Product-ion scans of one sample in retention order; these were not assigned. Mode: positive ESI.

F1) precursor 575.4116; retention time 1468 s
575.4125 100
55.0536 13
224.1440 10
573.5211 7
295.2249 6
320.2365 6
177.1152 6
294.2227 6
158.0955 6
251.1627 5

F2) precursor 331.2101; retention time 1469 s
331.2108 100
158.0959 19
225.1106 12
315.1840 8
171.1057 8
229.1091 8
257.0427 7
202.1486 7
144.0798 6
183.1033 6

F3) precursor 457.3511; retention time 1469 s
457.3509 100
176.1444 17
129.0670 15
196.1135 15
331.1741 14
416.3060 14
182.0973 14
160.1117 13
173.1188 13
101.0730 12

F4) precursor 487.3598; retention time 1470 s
487.3626 100
81.0178 25
194.1134 18
165.1156 9
351.1812 9
187.0927 7
222.1257 6
216.9217 6
83.0136 5
158.9617 5

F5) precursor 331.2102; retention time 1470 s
331.2119 100
98.9884 16
301.1669 12
285.1380 11
171.1085 11
142.0642 10
69.0698 10
95.0493 10
144.0795 10
158.0977 9

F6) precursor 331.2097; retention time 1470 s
331.2086 100
301.1708 12
112.0471 10
258.1139 10
157.0886 9
176.9939 8
128.9534 6
303.1988 6
158.0992 6
174.1249 6

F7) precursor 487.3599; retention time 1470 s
487.3606 100
194.1128 20
81.0181 17
165.1153 12
158.9644 9
46.0638 7
199.1368 7
126.0651 6
238.1639 6
262.1208 5

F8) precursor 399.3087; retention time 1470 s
399.3073 100
94.0260 18
273.1443 8
209.1082 8
81.0193 8
102.0729 7
211.1140 7
172.1040 6
111.0045 6
170.0746 6

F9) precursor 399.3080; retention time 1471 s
399.3107 100
194.1183 14
59.0599 11
169.0892 10
217.0999 9
204.0813 9
370.2004 8
188.1404 7
94.0250 6
381.1863 6

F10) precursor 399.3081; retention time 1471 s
399.3070 100
81.0194 16
182.0949 10
103.0773 10
101.0719 10
181.0959 8
74.0948 7
193.0990 7
95.0324 7
136.0786 7

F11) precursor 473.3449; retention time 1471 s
473.3447 100
129.0667 7
433.3515 7
200.9519 6
218.1093 6
208.1061 6
222.1271 6
149.1213 6
132.9868 5
203.0653 5

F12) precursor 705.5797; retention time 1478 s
705.5802 100
703.6915 21
90.9773 17
91.0747 8
632.3895 8
143.0876 7
239.1608 7
272.2411 7
393.2050 7
158.9643 6

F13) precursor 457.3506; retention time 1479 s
457.3511 100
98.0735 11
332.1296 11
60.0429 9
87.0544 8
254.1891 8
307.1502 7
173.1083 7
425.3759 6
417.3151 6

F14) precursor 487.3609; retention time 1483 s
487.3597 100
194.1163 26
81.0180 8
165.1134 8
247.1369 7
226.9550 6
90.9771 6
332.2349 6
136.0727 5
198.0921 5

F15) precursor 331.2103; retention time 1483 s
331.2100 100
170.0963 13
273.1419 7
316.1922 5
172.1362 5
175.0358 5
194.1195 4
258.1296 4
299.1531 4
156.0803 4

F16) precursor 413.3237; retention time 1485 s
413.3245 100
383.3558 16
263.1261 15
83.0868 14
109.0973 14
126.1340 13
276.9734 13
191.0704 13
59.0590 12
179.1023 12

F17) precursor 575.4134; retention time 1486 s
575.4113 100
573.5249 8
393.2637 7
281.2150 6
376.3003 6
81.0691 6
338.2893 6
394.2123 6
239.1643 5
412.3932 5

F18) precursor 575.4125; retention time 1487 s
575.4131 100
210.1269 11
573.4738 5
217.1920 5
95.0869 5
307.1525 5
306.2220 5
559.5054 5
242.9272 4
133.0863 4

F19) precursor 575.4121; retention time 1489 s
575.4146 100
172.1140 14
239.1663 12
202.9917 11
57.0691 10
258.1245 10
224.1427 9
143.0430 9
198.1270 8
378.3136 8

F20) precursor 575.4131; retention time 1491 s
575.4130 100
145.0890 8
390.3161 6
89.0594 6
488.4303 5
266.1932 5
158.0974 5
573.5038 5
90.9759 5
267.1907 5

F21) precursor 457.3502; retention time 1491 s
457.3483 100
197.1009 19
164.0527 13
188.1074 13
221.1224 10
242.1880 10
142.9375 9
130.1567 8
71.0836 7
389.1494 6

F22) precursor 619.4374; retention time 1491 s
619.4376 100
617.5785 37
563.9366 20
173.1104 18
65.0194 17
170.0991 13
281.2120 13
338.2812 12
194.0949 11
382.3569 11

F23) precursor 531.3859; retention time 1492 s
531.3855 100
222.1275 9
292.1916 8
174.1226 7
292.2075 7
529.4496 7
90.9759 6
158.9630 6
248.1415 6
261.0380 6

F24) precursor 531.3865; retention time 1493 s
531.3857 100
146.1013 6
197.9753 5
211.1327 5
152.0812 4
252.1668 4
177.0467 4
259.0943 4
222.1270 4
297.2442 4

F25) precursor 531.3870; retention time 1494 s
531.3870 100
90.9767 10
236.1449 8
261.0700 7
516.4960 6
191.0664 6
192.0809 6
157.0905 6
350.2939 6
185.1207 6

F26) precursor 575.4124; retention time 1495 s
575.4122 100
305.2090 6
171.0914 6
573.5251 6
212.1467 6
433.3698 5
296.2347 5
446.3894 4
336.1714 4
421.3648 4

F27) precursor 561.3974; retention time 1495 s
561.3967 100
559.5050 18
309.2324 17
71.0481 11
95.0873 11
311.9535 9
210.1295 9
474.2965 9
249.1522 8
336.2603 8

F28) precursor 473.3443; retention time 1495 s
473.3466 100
109.1025 10
95.0837 10
174.1286 9
205.0873 9
204.1753 8
271.0786 8
144.1021 8
203.0723 7
123.0426 7

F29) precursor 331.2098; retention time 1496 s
331.2102 100
302.1699 13
58.0630 12
57.0693 10
158.0972 10
173.1169 10
179.1296 9
171.1077 9
157.0920 9
185.1251 8

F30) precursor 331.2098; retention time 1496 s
331.2105 100
301.1768 10
119.0852 9
278.2155 8
174.1286 7
121.0639 7
172.1140 7
133.0838 6
158.0951 6
171.1034 4

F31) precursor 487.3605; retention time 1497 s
487.3629 100
165.1116 18
81.0188 14
194.1141 13
94.0257 11
90.9763 8
150.0869 6
108.0429 6
104.9909 6
158.9627 5

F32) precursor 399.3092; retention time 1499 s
399.3076 100
94.0247 13
255.1020 11
185.1251 11
55.0536 10
67.0572 10
71.0852 10
214.1720 10
175.1335 8
89.0588 7

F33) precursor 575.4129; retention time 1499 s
575.4132 100
347.2620 7
573.5196 7
510.3219 7
391.3134 7
212.1040 6
436.2954 6
196.1136 5
158.9636 5
159.0987 5

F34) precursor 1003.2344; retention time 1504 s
73.0466 100
1003.2362 92
75.0431 17
357.0698 16
283.0478 14
207.0303 14
281.0561 11
147.0641 11
149.0462 11
268.9953 10

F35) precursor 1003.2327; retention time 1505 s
73.0469 100
1003.2270 89
207.0318 52
209.0307 31
267.0002 28
356.0728 28
191.0011 27
283.0507 27
147.0645 25
223.0656 25

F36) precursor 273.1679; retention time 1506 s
273.1681 100
172.9881 12
149.0734 7
131.9615 7
205.0920 7
85.0644 6
107.0850 6
104.0483 5
199.0972 4
172.0790 4

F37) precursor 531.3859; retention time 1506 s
531.3865 100
226.9509 6
195.1033 6
292.2079 4
307.2434 4
259.1292 3
158.0982 3
529.4608 3
243.1995 3
489.4008 3

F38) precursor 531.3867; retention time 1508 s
531.3865 100
197.0779 4
474.4112 4
145.1011 4
223.0676 3
226.9606 3
335.2388 3
298.1420 3
175.1332 3
299.2603 3

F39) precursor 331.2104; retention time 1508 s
331.2126 100
285.1411 11
62.9809 9
107.0381 8
72.0783 8
171.1016 8
172.1081 8
194.1134 7
316.2077 6
98.9847 6

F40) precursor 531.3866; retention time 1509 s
531.3851 100
134.0963 7
529.4631 7
280.2004 5
131.0707 5
223.1284 5
304.2015 5
268.2100 5
109.1010 5
235.1361 4

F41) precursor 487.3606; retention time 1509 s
487.3599 100
165.1112 15
194.1120 8
81.0173 8
94.0268 8
234.1275 7
330.2189 5
360.2750 5
468.4532 5
107.0916 4

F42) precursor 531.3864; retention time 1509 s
531.3865 100
90.9764 11
529.4542 7
158.9666 5
185.0701 5
350.2817 5
170.0924 5
255.1921 5
316.2086 5
149.1308 4

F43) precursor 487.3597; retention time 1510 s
487.3605 100
194.1146 16
90.9767 10
222.1290 8
164.1066 8
259.1332 7
81.0194 6
262.1622 6
158.9636 6
412.2772 6

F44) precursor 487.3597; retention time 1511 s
487.3601 100
165.1120 37
81.0177 12
427.3894 11
183.1286 9
177.0484 8
194.1165 8
100.0750 7
330.2193 7
462.2674 7

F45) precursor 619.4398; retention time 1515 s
619.4376 100
186.1287 10
462.4118 10
617.5807 9
299.1416 8
309.2375 7
562.5414 7
490.4445 6
158.0979 6
184.1139 6

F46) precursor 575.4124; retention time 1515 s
575.4141 100
266.1893 13
187.0981 12
280.2190 12
328.2968 10
195.1232 10
210.1254 9
321.1859 9
148.1123 9
431.2603 9

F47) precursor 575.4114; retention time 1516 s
575.4119 100
199.1367 12
573.5222 10
101.0711 7
308.2368 5
224.9413 5
560.5131 5
224.1449 5
464.4187 5
449.3783 4

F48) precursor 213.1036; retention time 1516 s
213.1025 100
170.0839 62
169.0758 58
144.0798 30
198.0808 18
111.0370 9
152.0498 8
155.0617 8
103.0537 8
142.9397 7

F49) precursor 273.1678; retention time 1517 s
273.1685 100
237.1485 12
59.0601 11
57.0691 10
227.0249 10
124.1195 8
162.1351 8
103.0141 7
176.9814 7
62.9270 6

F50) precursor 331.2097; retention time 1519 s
331.2100 100
165.0935 11
241.1410 10
129.0568 10
98.9955 9
171.1036 9
301.1797 9
134.0967 8
194.1192 8
259.1249 8

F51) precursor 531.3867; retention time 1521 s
531.3875 100
90.9761 10
226.9526 7
445.2778 7
212.1425 6
203.0793 6
303.1390 6
309.2433 4
273.1472 4
279.1948 4

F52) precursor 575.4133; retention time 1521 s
575.4131 100
190.0732 9
185.1202 8
188.1476 6
158.0979 6
188.1411 6
341.2104 5
66.9788 5
101.0605 5
210.1294 5

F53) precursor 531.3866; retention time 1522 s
531.3869 100
104.9934 5
225.1490 5
293.1281 5
132.0809 4
165.0564 4
158.0962 4
320.2363 4
251.1698 4
182.0995 4

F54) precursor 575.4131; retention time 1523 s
575.4108 100
573.5251 8
157.0849 7
516.4611 7
79.0572 6
292.2000 6
428.4207 6
226.1586 5
259.2261 5
390.3160 5

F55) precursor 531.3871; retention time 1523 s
531.3854 100
158.9618 11
529.4528 8
159.1024 7
228.1685 7
293.1006 7
174.0609 7
249.1388 6
224.1432 6
320.2370 6

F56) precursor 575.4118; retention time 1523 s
575.4136 100
88.0460 11
277.1530 11
187.0834 8
278.1874 8
406.3473 8
324.1800 8
517.4687 8
573.4540 8
264.1740 7

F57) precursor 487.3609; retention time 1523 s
487.3592 100
194.1156 8
165.1156 7
293.2135 7
161.1344 6
90.9772 6
210.1160 5
81.0202 5
334.2471 5
485.3460 4

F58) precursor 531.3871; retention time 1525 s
531.3836 100
90.9777 10
232.2038 7
362.2794 7
195.0072 6
334.2604 5
486.4076 5
91.9816 5
226.1654 5
529.4688 5

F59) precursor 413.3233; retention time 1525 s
413.3233 100
59.0597 14
301.1396 14
190.0967 13
60.0527 13
141.1024 11
199.0588 10
102.1264 9
84.0815 9
199.1321 8

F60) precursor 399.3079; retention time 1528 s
399.3072 100
108.0428 10
175.0892 7
357.2704 6
81.0187 6
333.2780 6
194.1145 6
165.1063 6
213.1520 6
158.9660 5

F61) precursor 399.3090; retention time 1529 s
399.3078 100
286.2516 13
181.0835 12
182.0955 10
150.0887 9
158.0953 8
96.9884 8
333.1161 8
165.1120 7
210.1132 7

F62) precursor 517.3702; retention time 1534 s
517.3693 100
90.9780 12
133.0641 8
334.2527 8
101.0698 8
174.1298 7
209.1195 7
320.2333 6
375.2736 6
237.1450 6

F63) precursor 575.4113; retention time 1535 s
575.4138 100
348.2639 7
223.1351 6
187.0876 6
174.0874 5
573.5211 5
558.3420 5
215.1615 5
158.9623 5
170.0973 5

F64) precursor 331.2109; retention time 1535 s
331.2116 100
158.0967 15
174.1284 12
301.1696 12
132.0800 10
157.0939 8
194.1189 7
183.0883 6
287.1485 6
134.0969 6

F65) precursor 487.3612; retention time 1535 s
487.3620 100
226.9511 10
165.1140 9
210.1105 8
93.0577 7
194.1141 6
81.0186 5
119.0839 5
174.1332 4
262.1566 4

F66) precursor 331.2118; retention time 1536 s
331.2113 100
158.0958 11
157.0892 9
99.0427 9
316.1870 8
139.0510 7
180.1099 7
98.9805 7
304.2348 7
287.0813 6

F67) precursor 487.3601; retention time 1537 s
487.3586 100
55.0535 6
174.0834 6
250.1177 6
57.0683 6
139.0752 6
194.1150 6
134.0989 6
81.0186 5
89.0604 5

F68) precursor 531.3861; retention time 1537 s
531.3854 100
529.4573 10
159.0394 8
90.9771 6
392.2356 6
173.1246 5
174.1272 5
276.1704 5
238.9992 5
158.9619 5

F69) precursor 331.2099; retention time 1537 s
331.2090 100
171.1050 14
156.0824 9
144.0821 9
174.1249 8
158.0971 7
300.1599 7
73.0270 6
93.0668 5
243.1331 5

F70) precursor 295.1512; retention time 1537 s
90.9767 100
158.9635 15
123.0422 13
179.0677 5
159.9657 5
237.1095 4
46.9865 4
238.1254 4
59.0489 3
181.0853 3

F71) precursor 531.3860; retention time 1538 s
531.3853 100
490.4406 9
199.1363 8
267.1915 7
214.1588 6
95.0854 6
529.5532 6
106.9475 5
390.3171 5
402.3185 5

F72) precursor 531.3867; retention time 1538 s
531.3865 100
293.2105 6
441.3254 6
490.4026 6
332.2035 5
418.3433 5
529.3372 5
90.9758 5
350.2674 5
476.4207 4

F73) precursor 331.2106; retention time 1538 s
331.2106 100
104.0531 12
170.0931 11
296.3292 9
161.0198 7
184.1138 7
184.9229 7
272.2054 7
300.1589 7
209.1105 6

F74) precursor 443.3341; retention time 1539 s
443.3329 100
182.0863 9
246.1277 8
118.0650 8
315.1555 7
144.0779 5
441.4048 5
170.9688 5
316.1629 5
307.1862 4

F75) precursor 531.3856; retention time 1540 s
531.3851 100
185.1157 6
90.9765 6
208.1127 6
203.0839 5
529.4569 4
132.0812 4
264.1673 4
224.9398 4
457.3497 4

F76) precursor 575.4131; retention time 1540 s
575.4120 100
226.9517 6
293.1546 5
573.5149 5
516.4639 4
326.2915 4
303.0934 4
432.3764 4
223.1262 4
271.2284 4

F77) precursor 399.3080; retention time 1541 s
399.3084 100
194.1143 11
81.0180 10
94.0270 9
98.9821 8
151.0907 8
59.0620 8
95.0290 8
150.0888 8
228.1374 7

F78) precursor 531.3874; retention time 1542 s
531.3870 100
529.4588 5
305.2274 4
128.1476 4
81.0692 4
144.0799 3
280.2062 3
516.4569 3
287.1558 3
292.1170 3

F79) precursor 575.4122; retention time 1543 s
575.4139 100
226.1587 9
355.2180 9
203.1642 8
350.2824 8
405.3324 8
211.1377 7
236.1414 7
401.2534 7
573.5158 7

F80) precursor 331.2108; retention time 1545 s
331.2094 100
158.0956 12
315.1858 10
97.0626 10
99.0021 10
91.0537 8
265.1473 8
174.0544 8
134.1036 7
184.1176 7

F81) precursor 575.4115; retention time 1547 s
575.4130 100
117.0692 9
256.2022 8
160.1118 8
81.0711 8
320.2365 7
138.0818 7
435.2592 7
102.1276 6
198.1288 6

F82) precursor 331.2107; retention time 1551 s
331.2105 100
299.1541 11
158.0959 10
217.0901 10
271.1279 9
184.1115 8
57.0696 8
134.0946 8
124.0865 7
98.9821 7

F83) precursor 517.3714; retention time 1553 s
517.3682 100
71.0864 12
101.0712 9
185.1169 9
144.0793 8
515.4187 8
352.3022 8
147.0655 7
318.1338 7
213.1509 7

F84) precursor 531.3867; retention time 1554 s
531.3865 100
90.9759 11
238.1596 8
265.1862 7
529.4683 5
135.0253 5
213.1484 5
220.1170 4
360.2692 4
398.2167 4

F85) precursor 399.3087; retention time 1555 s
399.3085 100
111.1188 6
128.0521 5
272.1429 5
210.1116 5
162.0997 4
90.9784 4
110.1111 4
130.0675 4
94.0264 3

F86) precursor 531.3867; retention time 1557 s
531.3870 100
185.1224 10
462.2603 6
236.1457 5
302.2827 4
405.3387 4
280.2067 4
174.1242 4
258.9029 4
101.0755 4

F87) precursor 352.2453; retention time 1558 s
194.1164 100
81.0180 96
108.0424 36
94.0277 27
165.1133 21
109.0479 18
150.0911 16
179.0665 16
291.1524 14
211.1129 13

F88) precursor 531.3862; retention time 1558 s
531.3860 100
90.9780 15
185.1200 7
276.1769 6
121.0982 6
158.9641 6
155.1084 4
391.3227 4
393.3355 4
490.4453 4

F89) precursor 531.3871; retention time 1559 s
531.3875 100
529.4666 9
70.0662 8
333.2327 7
236.1459 7
291.1966 6
158.9635 6
174.1308 6
264.1742 6
288.2728 6

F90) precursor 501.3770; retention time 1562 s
501.3773 100
59.0600 11
173.0773 7
211.0533 7
226.9528 7
287.1061 7
315.1751 7
134.0963 6
223.1330 6
343.2311 6

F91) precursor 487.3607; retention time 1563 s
487.3609 100
194.1156 12
81.0187 5
108.0423 4
287.1713 4
244.1190 4
158.1077 4
358.3499 4
195.1148 4
203.1062 4

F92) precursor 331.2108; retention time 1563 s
331.2095 100
194.1154 11
102.1282 11
98.9843 10
135.0020 9
258.1266 8
259.1303 8
299.1489 8
168.0794 8
158.1118 7

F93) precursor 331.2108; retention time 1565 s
331.2122 100
258.1300 11
171.1043 10
128.9517 7
300.1604 7
129.9886 6
219.0782 6
115.0536 6
203.0327 6
158.0959 6

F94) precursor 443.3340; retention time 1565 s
443.3348 100
101.0698 13
89.0618 8
401.2849 6
286.2512 5
97.1011 5
286.1585 4
195.1029 4
172.1160 4
230.1846 4

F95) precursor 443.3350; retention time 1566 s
443.3337 100
316.1609 6
237.1470 5
244.2024 5
251.1297 5
260.2393 5
107.0706 4
101.0712 4
207.1125 4
189.1002 4

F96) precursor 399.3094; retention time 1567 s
399.3083 100
81.0177 23
158.0958 8
177.0108 6
132.0874 6
214.1581 5
69.0348 5
96.0399 5
132.0786 5
175.0168 4

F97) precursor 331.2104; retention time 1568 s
331.2111 100
60.0808 10
184.1143 10
156.0783 10
55.0188 9
144.0853 8
105.0743 8
174.1286 8
299.1574 8
162.0357 7

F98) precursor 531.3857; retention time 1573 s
531.3865 100
210.1263 7
529.4608 4
185.0763 4
73.0286 3
158.9658 3
322.1658 3
254.0997 3
178.9999 3
433.1563 3

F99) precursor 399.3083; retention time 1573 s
399.3081 100
81.0182 11
144.0329 8
158.9624 6
62.9906 6
217.1161 6
397.3644 6
122.0605 6
163.0888 6
302.2578 5

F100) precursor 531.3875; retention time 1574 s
531.3865 100
222.1343 8
250.1547 5
210.1268 5
226.9510 5
101.0699 4
251.1648 4
304.1089 4
392.2917 4
529.3265 4

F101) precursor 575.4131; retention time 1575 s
575.4124 100
350.2831 8
228.1710 6
573.5223 6
174.1268 6
281.1649 6
505.3169 6
474.4023 5
121.0861 5
160.1116 5

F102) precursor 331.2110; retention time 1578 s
331.2098 100
156.0833 10
299.1515 9
158.0995 9
231.1132 8
182.0995 7
98.9973 7
194.1261 6
159.1001 6
208.1127 6

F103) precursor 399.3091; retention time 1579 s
399.3068 100
81.0184 11
123.0407 11
372.3265 10
101.0714 9
196.1113 7
214.0760 7
59.0596 7
126.0912 7
150.0892 7

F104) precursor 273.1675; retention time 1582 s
273.1664 100
145.0532 14
172.9919 11
131.9615 9
190.9896 7
134.0965 6
143.0742 6
184.1118 6
156.0814 4

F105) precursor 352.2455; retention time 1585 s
81.0194 100
194.1152 36
210.1100 21
150.0871 17
165.1131 14
136.0715 13
123.0428 12
109.0500 9
124.1143 9
104.9911 8

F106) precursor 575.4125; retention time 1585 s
575.4118 100
148.1132 10
464.4259 8
187.0854 7
573.5225 7
342.3139 6
393.2036 6
224.1429 6
318.1035 6
68.0474 6

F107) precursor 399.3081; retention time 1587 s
399.3077 100
81.0185 12
136.0705 9
228.1374 6
165.1161 6
101.0712 6
198.1255 5
192.9533 4
261.1342 4
383.7314 4

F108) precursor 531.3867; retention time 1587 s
531.3864 100
226.9463 7
328.9496 5
388.3157 5
90.9760 5
476.2669 5
276.1727 5
234.1292 4
348.2667 4
401.2669 4

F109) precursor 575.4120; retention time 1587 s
575.4108 100
201.1604 11
174.1227 11
45.0314 8
213.1485 8
210.1281 8
125.0672 8
534.3965 8
134.0954 7
313.1558 7

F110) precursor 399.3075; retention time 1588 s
399.3064 100
227.0907 10
108.0439 8
115.0620 8
101.0699 8
69.0452 7
145.0912 7
184.1122 6
185.0404 6
341.1905 5

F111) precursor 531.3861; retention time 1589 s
531.3865 100
529.4656 7
416.1986 7
81.0169 7
224.1411 6
130.0337 6
250.1582 6
182.0952 5
158.9635 5
294.2254 5

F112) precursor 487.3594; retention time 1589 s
487.3591 100
165.1123 10
194.1132 6
197.1202 5
94.0284 5
198.1314 5
195.1161 5
217.0052 5
81.0173 4
132.0989 3

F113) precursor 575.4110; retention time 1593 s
575.4124 100
250.1590 11
196.1267 11
188.1439 8
573.5053 7
545.5003 6
225.1606 6
107.0853 6
137.1351 6
468.7481 6

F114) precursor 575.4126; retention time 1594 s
575.4117 100
268.2045 7
45.0329 6
195.1268 6
113.1329 6
121.0898 6
151.1005 6
320.1449 6
225.0051 5
278.1973 5

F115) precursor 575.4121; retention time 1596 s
575.4117 100
195.1231 11
560.5118 8
57.0694 8
95.0855 8
185.1212 8
447.4036 6
199.1338 6
252.1728 6
212.1425 6

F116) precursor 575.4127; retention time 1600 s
575.4119 100
532.4870 11
59.0493 8
81.0679 7
379.3192 7
225.1481 7
506.1058 6
476.4248 6
195.1216 6
336.2670 6

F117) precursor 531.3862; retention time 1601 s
531.3857 100
67.0529 8
334.2516 7
90.9755 7
346.2456 7
489.4106 6
158.0941 6
211.1333 6
159.0782 6
198.1245 6

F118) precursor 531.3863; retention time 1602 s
531.3862 100
444.3599 12
158.0965 8
529.5547 6
262.1536 5
334.2501 5
248.1487 4
250.1675 4
108.0914 4
496.3206 4

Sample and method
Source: Pseudomonas aeruginosa
Instrument: timsTOF Pro
This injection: material: bacterial cell pellet; time: grown to OD600 about 2; medium: LB medium; extract: methanol; strain: isolate CH4528; method: reversed-phase C18 LC-MS, ESI positive, timsTOF Pro
Project: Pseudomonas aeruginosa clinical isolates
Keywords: Pseudomonas aeruginosa
